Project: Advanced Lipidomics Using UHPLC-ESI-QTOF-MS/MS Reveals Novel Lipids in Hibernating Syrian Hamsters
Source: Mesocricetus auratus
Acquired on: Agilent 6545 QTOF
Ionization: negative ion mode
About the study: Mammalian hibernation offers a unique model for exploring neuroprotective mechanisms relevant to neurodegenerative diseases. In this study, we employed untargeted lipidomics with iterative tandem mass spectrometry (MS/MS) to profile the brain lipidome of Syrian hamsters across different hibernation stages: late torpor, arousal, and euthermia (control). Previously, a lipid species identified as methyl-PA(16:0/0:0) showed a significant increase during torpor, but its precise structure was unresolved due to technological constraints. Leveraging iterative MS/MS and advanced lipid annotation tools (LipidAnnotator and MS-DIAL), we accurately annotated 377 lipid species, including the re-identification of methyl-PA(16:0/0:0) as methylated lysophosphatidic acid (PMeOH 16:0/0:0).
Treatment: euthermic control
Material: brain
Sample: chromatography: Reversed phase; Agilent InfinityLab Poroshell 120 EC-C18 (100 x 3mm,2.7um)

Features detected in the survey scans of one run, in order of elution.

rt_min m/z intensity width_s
0.45 102.974 9.0e2 3
0.45 169.983 7.4e2 5
0.53 169.973 8.1e2 14
0.63 281.248 2.5e3 18
0.67 347.047 5.6e3 2
0.67 673.120 4.3e3 2
0.67 429.051 3.7e3 2
0.68 403.008 5.5e3 2
0.68 226.035 4.7e3 4
0.68 182.045 3.9e3 4
0.68 629.274 2.7e3 3
0.68 581.274 2.2e3 3
0.68 241.082 1.9e3 4
0.68 155.046 1.9e3 4
0.68 595.291 1.7e3 3
0.68 643.290 1.3e3 3
0.68 609.306 1.1e3 3
0.68 349.087 9.2e2 2
0.68 587.030 8.8e2 2
0.68 771.090 8.2e2 2
0.68 455.044 8.0e2 2
0.68 432.125 7.3e2 2
0.69 613.139 4.5e3 3
0.69 367.028 4.2e3 3
0.69 334.023 4.0e3 3
0.69 565.047 4.0e3 2
0.69 423.033 3.5e3 2
0.69 606.074 2.8e3 3
0.69 469.059 2.6e3 4
0.69 302.099 2.5e3 3
0.69 615.259 2.1e3 3
0.69 284.088 2.0e3 3
0.69 186.041 1.9e3 4
0.69 425.033 1.9e3 3
0.69 365.046 1.5e3 3
0.69 226.983 1.2e3 2
0.69 397.040 1.2e3 2
0.69 282.030 9.6e2 3
0.69 165.019 8.6e2 3
0.69 183.028 8.3e2 3
